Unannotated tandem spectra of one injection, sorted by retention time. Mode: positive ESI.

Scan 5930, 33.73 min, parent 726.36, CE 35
(263.14,11%), (298.42,7%), (333.22,20%), (371.50,16%), (385.25,7%), (389.49,11%), (443.41,6%), (456.99,8%), (469.18,21%), (479.40,6%), (487.89,6%), (524.27,12%), (539.40,14%), (546.45,10%), (565.80,14%), (572.60,7%), (596.41,71%), (597.46,18%), (608.27,9%), (609.28,31%), (613.22,32%), (614.79,26%), (627.47,79%), (628.46,30%), (631.42,9%), (637.86,24%), (708.09,100%), (708.81,8%)

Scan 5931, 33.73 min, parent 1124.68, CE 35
(994.60,8%), (995.71,6%), (1065.66,90%), (1066.62,100%), (1105.63,22%), (1106.61,25%)

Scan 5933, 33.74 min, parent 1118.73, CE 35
(794.29,49%), (902.37,6%), (920.21,10%), (956.32,100%)

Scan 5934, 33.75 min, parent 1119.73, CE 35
(533.39,5%), (558.40,6%), (622.57,10%), (649.14,7%), (688.78,6%), (691.04,12%), (734.47,5%), (746.95,4%), (760.50,12%), (773.55,8%), (794.23,36%), (795.39,100%), (819.46,10%), (837.25,22%), (861.44,9%), (903.38,6%), (921.30,5%), (948.23,6%), (956.89,91%), (957.51,60%), (999.48,17%), (1047.55,11%), (1055.43,25%), (1065.52,9%), (1083.46,26%), (1092.72,7%), (1101.39,16%)

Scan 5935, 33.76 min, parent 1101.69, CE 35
(339.26,4%), (485.26,17%), (486.15,7%), (504.19,5%), (607.38,10%), (647.29,27%), (665.24,100%), (891.40,7%), (892.37,5%), (1043.32,17%), (1083.53,31%)

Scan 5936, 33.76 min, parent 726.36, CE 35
(282.06,7%), (317.34,8%), (319.39,24%), (334.47,6%), (347.51,14%), (447.33,9%), (449.37,9%), (495.43,6%), (528.11,6%), (535.50,7%), (564.63,13%), (565.68,11%), (596.34,100%), (609.04,53%), (609.85,12%), (611.81,28%), (613.16,87%), (614.25,7%), (626.91,32%), (627.75,14%), (628.43,18%), (651.40,41%), (672.59,11%), (689.19,8%), (689.92,16%), (697.36,7%), (708.06,51%), (726.24,17%)

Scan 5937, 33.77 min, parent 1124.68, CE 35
(994.61,6%), (995.60,7%), (1065.66,80%), (1066.64,100%), (1096.72,5%), (1105.66,17%), (1106.59,26%)

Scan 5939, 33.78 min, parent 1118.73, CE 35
(540.27,4%), (655.61,6%), (673.68,6%), (705.59,23%), (722.94,10%), (747.18,6%), (749.51,4%), (776.39,18%), (793.38,11%), (794.46,100%), (800.42,9%), (817.69,9%), (836.23,7%), (878.75,4%), (892.04,9%), (902.48,26%), (920.77,5%), (956.38,75%)

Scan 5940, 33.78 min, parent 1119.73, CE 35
(480.26,7%), (582.89,9%), (612.31,11%), (615.57,11%), (687.39,9%), (705.46,8%), (716.55,10%), (759.25,13%), (773.31,16%), (794.25,32%), (795.20,58%), (796.45,10%), (811.05,24%), (819.49,7%), (837.69,12%), (849.39,7%), (877.97,5%), (902.46,5%), (913.58,7%), (957.29,100%), (1009.59,14%), (1100.86,5%)

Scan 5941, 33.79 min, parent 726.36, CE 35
(255.44,8%), (280.19,7%), (289.07,13%), (319.35,8%), (333.19,30%), (371.25,10%), (372.45,21%), (415.30,10%), (469.36,22%), (473.33,9%), (495.85,8%), (513.42,19%), (515.61,17%), (586.23,9%), (596.43,100%), (608.42,14%), (609.31,87%), (613.26,55%), (614.66,18%), (627.48,23%), (628.58,9%), (680.10,10%), (698.11,10%), (702.90,9%), (707.20,32%), (708.38,57%), (709.21,10%), (709.98,32%)

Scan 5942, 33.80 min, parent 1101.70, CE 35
(339.15,4%), (485.38,12%), (486.32,7%), (504.10,5%), (607.28,7%), (647.33,22%), (665.28,100%), (891.43,6%), (892.35,8%), (1043.60,13%), (1083.53,26%)

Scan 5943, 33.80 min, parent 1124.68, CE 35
(994.64,5%), (995.58,7%), (1038.64,4%), (1065.65,62%), (1066.63,100%), (1096.75,4%), (1105.66,14%), (1106.61,27%)

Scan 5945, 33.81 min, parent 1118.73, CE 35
(484.72,6%), (558.76,7%), (663.49,10%), (705.55,9%), (722.44,11%), (785.34,16%), (793.36,7%), (794.27,58%), (817.18,16%), (858.83,4%), (920.56,8%), (956.35,100%), (977.45,5%), (987.38,6%), (989.57,10%), (1034.05,6%), (1082.50,21%), (1100.02,28%)

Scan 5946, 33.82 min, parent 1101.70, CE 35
(339.17,5%), (485.27,19%), (486.30,6%), (607.22,10%), (647.30,28%), (665.27,100%), (891.43,8%), (892.45,5%), (970.38,7%), (988.45,4%), (1043.36,15%), (1083.56,35%)

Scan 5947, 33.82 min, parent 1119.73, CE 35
(602.33,11%), (674.38,9%), (744.19,7%), (765.30,13%), (795.30,26%), (797.42,13%), (837.49,7%), (863.61,10%), (875.37,4%), (914.59,12%), (921.43,30%), (956.74,13%), (957.49,100%), (990.61,9%), (1021.38,15%), (1039.35,5%), (1091.87,5%)

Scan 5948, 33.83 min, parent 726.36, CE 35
(241.28,7%), (289.17,6%), (313.48,5%), (315.37,8%), (333.32,7%), (336.49,5%), (400.67,10%), (574.12,4%), (591.88,11%), (596.46,100%), (608.96,16%), (609.72,12%), (613.32,13%), (627.47,31%), (628.33,6%), (631.79,9%), (658.18,9%), (693.43,8%), (702.58,4%), (707.51,16%), (708.38,15%)

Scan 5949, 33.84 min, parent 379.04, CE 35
(310.08,39%), (311.05,100%)

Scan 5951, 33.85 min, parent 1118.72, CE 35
(667.23,21%), (696.12,4%), (794.03,45%), (818.42,5%), (836.86,40%), (866.37,5%), (908.90,18%), (920.35,24%), (956.21,100%), (1002.12,8%), (1082.90,11%), (1100.41,24%)

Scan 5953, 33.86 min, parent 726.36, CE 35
(220.22,14%), (262.39,7%), (273.16,7%), (295.11,5%), (317.46,12%), (333.24,5%), (372.30,6%), (417.12,5%), (480.28,16%), (487.20,7%), (531.79,6%), (594.49,10%), (596.34,100%), (597.04,28%), (600.18,5%), (607.27,6%), (608.31,26%), (609.36,27%), (613.44,29%), (614.06,11%), (614.85,5%), (627.38,54%), (628.30,36%), (646.63,18%), (667.03,6%), (680.44,6%), (707.48,30%), (708.15,88%)

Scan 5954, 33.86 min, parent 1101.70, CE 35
(339.19,6%), (485.27,22%), (486.19,9%), (607.21,9%), (632.37,5%), (647.28,32%), (665.26,100%), (891.42,8%), (892.41,6%), (970.39,7%), (1043.49,18%), (1083.52,36%)

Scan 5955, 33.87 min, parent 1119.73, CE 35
(429.43,31%), (609.17,34%), (681.14,34%), (705.37,12%), (759.33,21%), (781.52,22%), (795.28,100%), (800.03,17%), (809.12,38%), (811.22,49%), (828.16,47%), (830.14,48%), (845.65,11%), (911.33,28%), (921.26,47%), (939.57,17%), (957.13,57%), (958.85,33%), (994.81,17%), (1017.95,21%), (1021.39,28%), (1087.09,80%)

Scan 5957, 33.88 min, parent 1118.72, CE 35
(338.13,19%), (459.00,8%), (599.80,10%), (636.56,7%), (705.87,11%), (776.22,24%), (794.35,100%), (797.42,13%), (818.33,7%), (866.50,8%), (875.62,5%), (902.31,4%), (924.51,6%), (938.38,6%), (956.18,61%), (956.89,10%), (971.52,21%), (985.76,27%), (1007.39,7%), (1086.52,22%), (1100.74,67%)

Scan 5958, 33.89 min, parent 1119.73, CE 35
(599.43,11%), (681.48,33%), (691.24,15%), (707.67,13%), (726.15,7%), (777.18,40%), (794.32,48%), (802.62,20%), (813.15,33%), (888.30,19%), (957.38,86%), (963.01,57%), (1031.68,31%), (1055.33,100%), (1057.41,39%), (1065.61,20%), (1075.67,14%), (1091.86,56%)

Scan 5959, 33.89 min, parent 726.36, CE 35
(226.30,5%), (291.43,5%), (315.42,9%), (317.25,8%), (333.41,20%), (437.25,16%), (528.22,7%), (541.47,16%), (546.52,5%), (596.45,100%), (608.51,34%), (609.46,55%), (611.54,6%), (613.33,39%), (614.41,13%), (627.02,18%), (627.82,34%), (628.72,19%), (633.44,6%), (708.21,36%)

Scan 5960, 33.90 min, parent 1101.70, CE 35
(339.20,5%), (391.16,4%), (485.30,18%), (486.28,8%), (607.27,9%), (647.31,28%), (665.23,100%), (891.37,7%), (892.45,6%), (970.46,4%), (1043.54,16%), (1083.52,31%)

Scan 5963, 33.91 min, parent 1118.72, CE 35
(707.18,22%), (736.38,12%), (776.15,11%), (794.27,26%), (842.68,4%), (956.35,100%)

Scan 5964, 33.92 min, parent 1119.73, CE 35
(512.14,32%), (715.16,32%), (763.95,16%), (792.72,100%), (795.32,70%), (877.68,54%), (921.28,31%), (1059.50,40%), (1061.40,41%), (1085.36,35%)

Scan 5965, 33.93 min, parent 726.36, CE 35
(220.40,9%), (315.33,15%), (332.00,11%), (333.20,20%), (361.19,8%), (367.17,8%), (372.33,13%), (502.77,11%), (508.24,7%), (558.28,7%), (572.63,28%), (595.86,21%), (596.55,27%), (606.26,6%), (609.49,63%), (612.84,10%), (613.55,49%), (614.83,15%), (619.01,23%), (626.16,15%), (627.27,88%), (628.45,31%), (668.09,11%), (684.27,9%), (694.14,19%), (703.19,9%), (707.51,34%), (708.36,100%)

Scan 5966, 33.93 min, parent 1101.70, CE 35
(339.13,4%), (485.26,21%), (486.30,9%), (504.34,5%), (607.29,10%), (647.43,27%), (665.25,100%), (834.37,4%), (891.30,7%), (892.37,6%), (970.47,5%), (1043.42,20%), (1083.56,23%)

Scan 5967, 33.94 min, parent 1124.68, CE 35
(995.55,7%), (1065.67,31%), (1066.67,100%), (1096.69,4%), (1105.68,6%), (1106.65,27%)

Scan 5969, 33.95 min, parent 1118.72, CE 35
(438.29,34%), (533.95,21%), (671.25,19%), (705.27,51%), (784.98,15%), (849.70,41%), (920.32,22%), (955.97,41%), (956.72,77%), (998.39,18%), (1050.07,61%), (1054.90,100%), (1070.59,28%), (1087.59,44%)

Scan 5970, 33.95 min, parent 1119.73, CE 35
(681.56,19%), (763.98,13%), (793.77,9%), (795.39,83%), (835.45,15%), (836.96,61%), (906.99,17%), (957.40,34%), (1075.88,67%), (1091.77,100%), (1101.51,39%)

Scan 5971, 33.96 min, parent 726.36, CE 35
(243.51,14%), (244.34,12%), (333.24,11%), (403.86,7%), (409.05,9%), (431.75,9%), (468.08,6%), (483.08,13%), (486.04,19%), (501.05,9%), (502.58,8%), (568.38,14%), (596.05,68%), (596.72,40%), (608.11,23%), (609.26,62%), (613.53,71%), (614.68,7%), (627.30,70%), (645.65,6%), (668.40,10%), (669.72,13%), (680.38,14%), (681.44,13%), (685.54,9%), (690.08,8%), (707.52,37%), (708.21,100%)

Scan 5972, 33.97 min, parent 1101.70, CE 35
(339.25,4%), (485.35,19%), (486.33,6%), (504.28,5%), (607.39,11%), (647.23,28%), (665.26,100%), (891.33,8%), (892.40,7%), (970.43,5%), (988.35,4%), (1043.48,14%), (1083.57,33%)

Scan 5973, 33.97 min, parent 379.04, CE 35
(309.95,31%), (310.98,100%)

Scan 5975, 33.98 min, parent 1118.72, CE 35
(343.15,9%), (439.35,38%), (667.17,48%), (794.53,21%), (849.59,9%), (956.49,100%), (964.00,11%), (1100.70,29%)

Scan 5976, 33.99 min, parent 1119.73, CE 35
(779.17,39%), (783.94,51%), (795.55,41%), (877.78,100%), (956.09,40%), (957.23,13%), (982.28,26%), (1001.03,41%), (1005.83,30%), (1006.67,40%), (1010.50,19%), (1061.79,61%), (1075.13,26%), (1086.93,50%)

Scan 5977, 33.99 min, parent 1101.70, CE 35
(339.10,4%), (485.31,14%), (486.31,7%), (607.37,12%), (632.32,5%), (647.16,21%), (665.28,100%), (891.48,9%), (988.53,4%), (1043.44,16%), (1083.64,28%)

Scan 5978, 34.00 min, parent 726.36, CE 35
(251.34,4%), (295.16,8%), (304.93,21%), (370.88,4%), (435.74,5%), (436.78,4%), (438.35,6%), (515.23,5%), (560.63,5%), (564.35,12%), (591.63,7%), (595.50,15%), (596.35,100%), (608.74,22%), (609.39,34%), (613.68,42%), (627.58,44%), (628.48,15%), (638.52,6%), (657.15,4%), (680.23,12%), (685.61,9%), (703.19,5%), (707.28,29%), (708.20,53%)

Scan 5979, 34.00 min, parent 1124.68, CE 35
(994.55,4%), (995.59,8%), (1038.66,4%), (1065.64,59%), (1066.63,100%), (1096.62,4%), (1105.68,13%), (1106.63,27%)

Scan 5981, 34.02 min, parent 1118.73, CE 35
(422.58,25%), (583.34,25%), (670.31,39%), (709.93,100%), (733.49,41%), (746.27,29%), (793.20,27%), (794.91,12%), (956.55,71%), (962.57,23%)

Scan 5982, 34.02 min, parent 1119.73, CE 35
(700.12,30%), (725.78,26%), (777.29,11%), (786.47,17%), (957.62,10%), (1019.09,14%), (1087.13,100%)

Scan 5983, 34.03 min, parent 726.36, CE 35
(273.51,11%), (315.05,23%), (334.49,9%), (340.35,6%), (371.23,12%), (372.02,7%), (390.84,10%), (433.21,5%), (441.32,10%), (467.25,9%), (524.63,13%), (539.81,5%), (552.92,7%), (579.65,10%), (595.77,11%), (596.53,100%), (613.45,53%), (614.30,17%), (615.21,5%), (627.23,64%), (633.06,9%), (667.60,5%), (677.32,19%), (690.22,6%), (691.87,7%), (703.39,6%), (707.63,24%), (708.39,43%)

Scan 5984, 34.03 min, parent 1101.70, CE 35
(339.31,5%), (485.23,13%), (486.25,8%), (504.31,5%), (607.31,7%), (647.28,29%), (665.31,100%), (891.28,6%), (892.27,6%), (970.42,6%), (988.50,4%), (1043.54,17%), (1083.60,25%)

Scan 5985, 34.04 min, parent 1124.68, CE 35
(995.66,7%), (1065.65,48%), (1066.62,100%), (1105.63,10%), (1106.62,25%)

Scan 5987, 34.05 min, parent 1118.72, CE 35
(637.44,9%), (648.25,11%), (694.28,13%), (794.50,50%), (795.26,29%), (811.32,15%), (865.21,10%), (956.61,100%), (962.18,23%), (1054.59,13%), (1101.08,20%)

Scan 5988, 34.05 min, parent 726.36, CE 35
(236.99,10%), (281.42,11%), (315.99,16%), (319.21,16%), (331.22,9%), (333.13,12%), (351.05,16%), (414.43,15%), (442.84,12%), (465.38,13%), (489.78,23%), (540.31,9%), (561.34,10%), (596.41,100%), (608.69,12%), (609.35,39%), (613.41,76%), (622.09,11%), (627.65,87%), (628.52,21%), (646.74,29%), (651.73,10%), (685.09,23%), (695.51,11%), (697.97,11%), (707.89,78%), (708.66,11%), (709.53,16%)

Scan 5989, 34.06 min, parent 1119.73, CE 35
(672.01,8%), (811.39,42%), (876.79,32%), (910.56,38%), (957.08,49%), (957.84,100%), (962.70,8%), (999.63,61%), (1055.11,38%), (1092.98,29%)

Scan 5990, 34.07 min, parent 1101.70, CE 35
(339.23,7%), (485.30,18%), (486.21,5%), (607.38,10%), (647.24,29%), (665.28,100%), (891.57,5%), (970.49,8%), (1043.47,16%), (1083.53,28%)

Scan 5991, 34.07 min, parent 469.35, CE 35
(134.92,27%), (187.09,67%), (213.15,28%), (231.01,82%), (235.04,42%), (254.42,37%), (259.42,25%), (263.21,28%), (301.44,27%), (307.04,38%), (333.15,42%), (342.38,28%), (354.27,25%), (355.48,28%), (357.41,48%), (371.81,25%), (377.69,36%), (383.31,58%), (398.27,74%), (411.37,100%), (413.04,44%), (420.89,86%), (423.47,50%), (433.43,28%), (450.94,46%), (452.48,38%), (460.19,42%), (469.05,39%)

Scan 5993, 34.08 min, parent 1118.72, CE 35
(502.64,55%), (794.00,79%), (836.72,57%), (867.71,100%), (984.52,36%), (1023.24,62%), (1091.39,24%)
